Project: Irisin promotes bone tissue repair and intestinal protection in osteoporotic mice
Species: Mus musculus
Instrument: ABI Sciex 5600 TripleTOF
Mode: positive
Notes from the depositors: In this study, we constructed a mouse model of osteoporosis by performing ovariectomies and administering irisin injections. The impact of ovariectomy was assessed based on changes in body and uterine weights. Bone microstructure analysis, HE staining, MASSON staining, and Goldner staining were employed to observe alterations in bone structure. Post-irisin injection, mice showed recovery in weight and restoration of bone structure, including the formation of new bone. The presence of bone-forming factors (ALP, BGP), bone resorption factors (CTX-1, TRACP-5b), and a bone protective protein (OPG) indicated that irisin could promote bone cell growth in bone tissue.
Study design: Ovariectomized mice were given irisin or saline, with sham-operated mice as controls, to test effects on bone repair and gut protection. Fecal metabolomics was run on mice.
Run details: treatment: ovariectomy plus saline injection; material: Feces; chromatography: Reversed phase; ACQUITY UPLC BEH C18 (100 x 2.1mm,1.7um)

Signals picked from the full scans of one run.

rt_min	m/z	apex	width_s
1.44	200.038	2.9e6	5
1.44	237.135	1.1e6	8
1.44	151.087	1.1e6	9
1.44	198.124	9.6e5	9
1.44	254.161	8.9e5	9
1.44	195.077	8.9e5	9
1.44	186.096	6.1e5	10
1.46	86.100	2.0e6	4
1.46	438.197	8.1e5	10
1.46	99.084	7.1e5	15
1.46	179.107	6.1e5	59
1.47	261.145	6.4e6	17
1.47	133.100	2.9e6	12
1.47	190.144	2.9e6	8
1.47	212.103	2.8e6	11
1.47	258.134	2.4e6	16
1.47	230.139	2.4e6	17
1.47	457.211	1.6e6	14
1.47	238.108	1.3e6	7
1.47	151.061	8.5e5	7
1.48	85.065	1.3e6	71
1.48	132.110	1.2e6	11
1.48	317.171	1.0e6	14
1.48	217.071	8.9e5	8
1.48	159.113	6.9e5	16
1.48	267.098	6.5e5	4
1.49	160.097	2.3e6	6
1.49	146.165	1.8e6	5
1.49	406.135	1.4e6	16
1.49	183.611	7.9e5	14
1.50	107.049	3.4e6	12
1.50	219.634	3.3e6	8
1.50	456.271	1.6e6	7
1.50	147.612	9.3e5	6
1.50	273.108	7.9e5	15
1.50	220.183	7.7e5	86
1.50	149.133	6.4e5	38
1.50	341.182	6.1e5	9
1.51	79.055	4.6e6	60
1.51	208.108	4.6e6	6
1.51	270.145	3.0e6	19
1.51	153.066	2.4e6	8
1.51	159.149	1.8e6	6
1.51	244.202	1.3e6	7
1.51	237.087	1.3e6	13
1.51	277.093	1.1e6	8
1.51	174.055	9.1e5	5
1.51	233.108	7.4e5	18
1.52	268.104	6.0e6	7
1.52	153.128	1.8e6	102
1.52	209.129	1.6e6	10
1.52	99.078	8.5e5	36
1.54	176.128	1.1e6	8
1.54	292.103	8.6e5	10
1.54	145.122	8.2e5	48
1.54	224.063	6.2e5	27
1.55	167.082	2.3e6	7
1.55	160.108	1.7e6	6
1.55	159.969	1.0e6	21
1.55	110.009	9.1e5	19
1.55	284.172	7.8e5	8
1.55	143.143	7.4e5	42
1.55	135.092	7.4e5	10
1.55	114.074	6.1e5	28
1.55	207.175	6.0e5	28
1.56	84.960	1.3e6	17
1.56	271.129	8.9e5	34
1.56	120.023	8.4e5	10
1.56	300.156	6.9e5	31
1.57	141.959	6.2e6	27
1.57	181.134	4.6e6	9
1.57	221.190	2.2e6	471
1.57	253.093	2.0e6	7
1.57	375.213	1.6e6	7
1.57	159.077	1.4e6	10
1.57	122.020	9.3e5	24
1.57	130.008	8.1e5	19
1.57	171.993	7.9e5	65
1.57	546.241	6.5e5	6
1.57	316.103	6.1e5	15
1.57	153.091	5.9e5	38
1.58	138.043	1.8e6	7
1.58	505.179	1.2e6	4
1.58	137.041	9.0e5	6
1.58	99.513	7.2e5	44
1.58	222.157	7.1e5	38
1.58	137.051	6.8e5	5
1.58	158.003	6.4e5	24
1.59	221.092	1.1e6	7
1.59	166.050	6.9e5	11
1.60	189.124	4.7e6	13
1.60	203.055	1.8e6	8
1.60	332.182	1.1e6	8
1.60	186.185	9.7e5	6
1.60	247.137	7.6e5	13
1.60	317.182	7.2e5	18
1.60	494.211	7.1e5	5
1.62	198.095	5.4e6	8
1.62	307.123	3.7e6	5
1.62	155.082	3.2e6	8
1.62	125.986	3.1e6	62
1.62	265.148	2.8e6	15
1.62	253.082	1.4e6	8
1.62	246.207	1.2e6	7
1.62	424.201	8.3e5	11
1.62	139.123	8.3e5	11
1.62	366.140	7.1e5	12
1.62	126.022	7.0e5	7
1.62	154.061	6.0e5	5
1.63	182.129	3.3e6	5
1.63	158.962	2.3e6	21
1.63	222.080	1.7e6	6
1.63	130.967	1.1e6	19
1.63	196.064	8.9e5	6
1.63	128.951	7.9e5	24
1.64	287.161	9.3e5	14
1.64	337.151	7.3e5	6
1.64	151.097	6.4e5	50
1.65	154.086	1.5e6	9
1.65	254.162	1.4e6	6
1.66	158.118	5.6e6	6
1.66	203.139	2.8e6	15
1.66	217.191	1.7e6	6
1.66	180.088	1.6e6	5
1.66	284.161	1.4e6	24
1.66	150.055	1.2e6	6
1.66	181.097	8.2e5	19
1.66	296.116	7.5e5	25
1.67	345.203	4.5e6	8
1.67	216.087	1.6e6	29
1.67	271.141	1.2e6	7
1.67	228.051	1.1e6	10
1.67	132.004	6.3e5	27
1.69	254.103	1.5e6	6
1.70	423.198	4.3e6	11
1.70	156.029	7.8e5	8
1.70	236.059	6.8e5	5
1.70	334.114	6.6e5	12
1.70	180.102	6.4e5	11
1.71	154.050	3.9e6	8
1.71	259.202	3.5e6	6
1.71	149.108	3.2e6	6
1.71	190.144	3.2e6	6
1.71	224.078	2.7e6	5
1.71	213.087	2.2e6	8
1.71	275.124	2.1e6	6
1.71	212.092	2.0e6	21
1.71	240.124	1.7e6	7
1.71	183.113	1.6e6	7
1.71	262.165	1.2e6	18
1.71	313.176	1.0e6	10
1.71	251.151	9.4e5	5
1.71	187.061	7.9e5	13
1.71	296.125	6.6e5	8
1.72	351.177	3.9e6	11
1.72	174.149	2.2e6	8
1.72	239.103	2.1e6	6
1.72	285.084	1.2e6	6
1.72	306.119	1.0e6	15
1.72	285.157	8.3e5	5
1.72	276.156	8.1e5	16
1.72	150.092	7.8e5	6
1.72	194.104	6.8e5	3
1.73	280.203	2.3e6	6
1.73	346.198	1.5e6	6
1.73	156.108	1.3e6	6
1.73	160.076	1.1e6	7
1.73	164.093	9.3e5	4
1.73	151.075	6.6e5	40
1.74	315.192	6.3e6	7
1.74	245.161	1.9e6	5
1.74	253.119	1.8e6	8
1.74	216.033	1.5e6	6
1.74	342.167	1.3e6	7
1.74	266.150	9.9e5	8
1.76	283.088	1.9e6	4
1.76	152.071	1.7e6	8
1.76	234.639	1.2e6	9
1.76	348.131	1.0e6	6
1.76	273.656	8.3e5	3
1.76	137.107	8.1e5	6
1.76	272.113	7.0e5	11
1.76	183.611	6.1e5	8
1.76	204.114	6.0e5	3
1.77	182.093	5.3e6	5
1.77	172.061	4.1e6	9
1.77	194.118	3.4e6	22
1.77	365.193	2.3e6	11
1.77	324.229	1.4e6	6
1.77	162.618	1.4e6	4
1.77	256.177	1.2e6	7
1.77	266.187	7.9e5	6
1.77	283.166	6.2e5	19
1.77	508.251	6.1e5	4
1.78	214.119	2.9e6	6
1.78	226.119	2.0e6	6
1.78	304.151	1.4e6	16
1.78	168.029	1.3e6	18
1.78	283.129	1.2e6	19
1.78	256.118	9.7e5	14
1.78	511.216	8.9e5	4
1.78	198.124	8.1e5	6
1.78	299.124	7.1e5	22
1.78	293.150	6.8e5	12
1.79	142.123	2.1e6	7
1.79	298.115	7.8e5	6
1.79	256.130	7.2e5	8
1.79	238.094	6.8e5	3
1.80	250.165	4.2e6	12
1.80	210.077	1.7e6	8
1.80	328.187	1.7e6	6
1.80	269.114	1.2e6	15
1.80	230.041	6.7e5	5
1.80	327.156	6.2e5	38
1.80	322.188	6.0e5	5
1.81	127.039	6.3e6	13
1.81	407.203	5.8e6	8
1.81	144.048	5.2e6	4
1.81	239.996	1.5e6	6
1.81	166.073	1.1e6	7
1.81	282.120	1.0e6	4
1.81	127.029	9.3e5	6
1.81	263.097	8.0e5	3
1.81	194.081	7.6e5	8
1.81	257.132	6.9e5	8
1.81	142.034	6.5e5	8
1.81	134.045	6.4e5	5
1.81	321.167	6.2e5	6
1.83	247.129	5.8e6	6
1.83	151.123	1.2e6	9
1.83	300.192	7.1e5	3
1.84	227.139	3.1e6	7
1.84	209.985	1.5e6	5
1.84	318.203	1.3e6	12
1.84	177.103	9.0e5	5
1.84	281.114	8.0e5	8
1.84	238.155	6.6e5	4
1.85	266.125	2.9e6	4
1.85	210.113	2.8e6	7
1.85	199.144	2.3e6	6
1.85	211.108	2.1e6	9
1.85	273.145	1.5e6	19
1.85	173.165	1.3e6	4
1.85	167.057	9.8e5	5
1.85	426.198	9.6e5	42
1.85	339.156	8.9e5	21
1.85	174.103	8.7e5	3
1.85	480.256	8.5e5	7
1.85	320.182	6.8e5	10
1.85	329.183	6.7e5	12
1.85	226.071	6.7e5	9
1.86	88.113	4.3e6	5
1.86	231.146	3.4e6	5
1.86	288.192	2.5e6	7
1.86	181.134	2.4e6	6
1.86	117.055	1.9e6	6
1.86	243.098	1.8e6	5
1.86	172.097	1.7e6	7
1.86	279.101	1.5e6	5
1.86	209.129	1.5e6	21
1.86	81.034	1.3e6	8
1.86	255.638	1.1e6	4
1.86	182.052	1.0e6	4
1.86	113.024	1.0e6	13
1.86	312.192	8.5e5	21
1.86	173.129	8.0e5	16
1.86	334.161	7.8e5	17
1.86	185.129	7.7e5	14
1.86	170.545	7.3e5	4
1.86	480.220	6.6e5	13
1.86	170.129	6.3e5	3
1.86	270.098	6.2e5	7
1.86	254.078	5.9e5	3
1.87	224.056	6.3e6	5
1.87	318.166	2.0e6	11
1.87	206.045	1.8e6	6
1.87	177.066	6.9e5	3
1.87	270.134	6.2e5	5
1.88	272.161	3.7e6	7
1.88	490.193	2.9e6	6
1.88	166.078	2.8e6	7
1.88	139.075	1.6e6	7
1.88	243.050	1.3e6	7
1.88	261.061	1.2e6	5
1.88	229.071	1.1e6	19
1.88	211.060	1.0e6	7
1.88	409.197	8.1e5	4
1.88	246.038	7.9e5	3
1.88	151.039	7.8e5	3
1.88	275.197	7.7e5	5
1.88	286.129	7.5e5	13
1.88	159.065	7.2e5	13
1.88	479.188	7.1e5	3
1.88	341.146	6.8e5	3
1.89	412.208	3.4e6	5
1.89	225.160	2.6e6	7
1.89	280.166	2.5e6	5
1.89	175.060	1.6e6	12
1.89	197.129	1.4e6	14
1.89	331.198	1.3e6	5
1.89	257.150	1.2e6	19
1.89	253.155	1.2e6	12
1.89	255.146	9.6e5	9
1.89	299.197	9.5e5	7
1.89	359.182	9.3e5	13
1.89	389.135	9.2e5	3
1.89	285.181	8.6e5	11
1.89	396.176	8.5e5	4
1.89	375.188	8.2e5	33
1.89	387.177	7.6e5	9
1.89	407.229	7.4e5	4
1.89	276.108	7.2e5	5
1.89	371.145	6.3e5	8
1.89	208.097	6.2e5	9
1.89	159.113	6.0e5	7
1.89	292.118	5.9e5	5
1.90	302.196	5.7e6	5
1.90	107.049	4.9e6	5
1.90	167.084	3.0e6	5
1.90	231.134	2.4e6	7
1.90	118.065	2.3e6	8
1.90	434.214	1.6e6	7
1.90	348.177	1.5e6	8
1.90	209.092	1.1e6	7
1.90	238.119	9.6e5	7
1.90	361.161	7.7e5	16
1.90	317.183	7.1e5	20
1.90	200.128	6.8e5	24
1.92	149.060	5.6e6	5
1.92	77.039	1.7e6	5
1.92	341.157	1.2e6	4
1.92	450.245	1.1e6	9
1.92	344.182	1.1e6	7
1.92	404.228	1.1e6	5
1.92	121.078	9.7e5	5
1.92	362.193	8.6e5	9
1.92	329.208	8.4e5	12
1.92	478.240	6.8e5	7
1.93	200.092	3.2e6	7
1.93	232.118	2.8e6	8
1.93	282.193	2.3e6	5
1.93	295.129	2.0e6	6
1.93	225.124	1.9e6	8
1.93	311.124	1.7e6	7
1.93	363.142	1.6e6	5
1.93	93.070	1.5e6	8
1.93	332.182	1.4e6	11
1.93	213.135	1.4e6	5
1.93	346.198	1.3e6	11
1.93	323.088	9.9e5	5
1.93	272.124	9.0e5	7
1.93	208.134	8.2e5	18
1.93	212.103	7.2e5	7
1.93	341.171	7.0e5	17
1.93	332.150	6.7e5	3
1.93	190.087	6.2e5	3
1.94	297.145	4.2e6	6
1.94	255.171	3.7e6	7
1.94	195.149	2.4e6	6
1.94	268.118	1.6e6	8
1.94	381.187	1.3e6	12
1.94	349.197	1.0e6	6
1.94	282.171	8.2e5	4
1.94	328.156	7.6e5	7
1.95	441.187	5.4e6	7
1.95	384.115	3.6e6	5
1.95	379.187	2.2e6	5
1.95	254.139	2.1e6	5
1.95	294.182	1.7e6	5
1.95	188.038	1.6e6	5
1.95	257.158	1.4e6	5
1.95	274.177	1.3e6	9
1.95	279.163	1.2e6	7
1.95	422.214	1.1e6	11
1.95	304.187	9.7e5	10
1.95	222.124	8.9e5	7
1.95	457.182	8.2e5	5
1.95	300.108	5.9e5	18
1.95	366.214	5.9e5	8
1.96	267.134	2.3e6	10
1.96	125.071	1.9e6	7
1.96	227.127	1.7e6	7
1.96	302.124	1.5e6	5
1.96	220.109	1.1e6	6
1.96	408.198	7.5e5	11
1.96	347.182	7.5e5	14
1.96	443.204	6.9e5	5
1.97	228.051	4.9e6	6
1.97	224.092	4.8e6	5
1.97	349.177	2.8e6	5
1.97	360.213	1.4e6	9
1.97	337.162	1.2e6	5
1.97	178.086	1.1e6	7
1.97	123.092	7.7e5	4
1.98	227.103	3.8e6	13
1.98	160.097	2.9e6	5
1.98	154.050	2.8e6	6
1.98	281.150	2.7e6	6
1.98	143.118	2.5e6	10
1.98	222.149	2.5e6	5
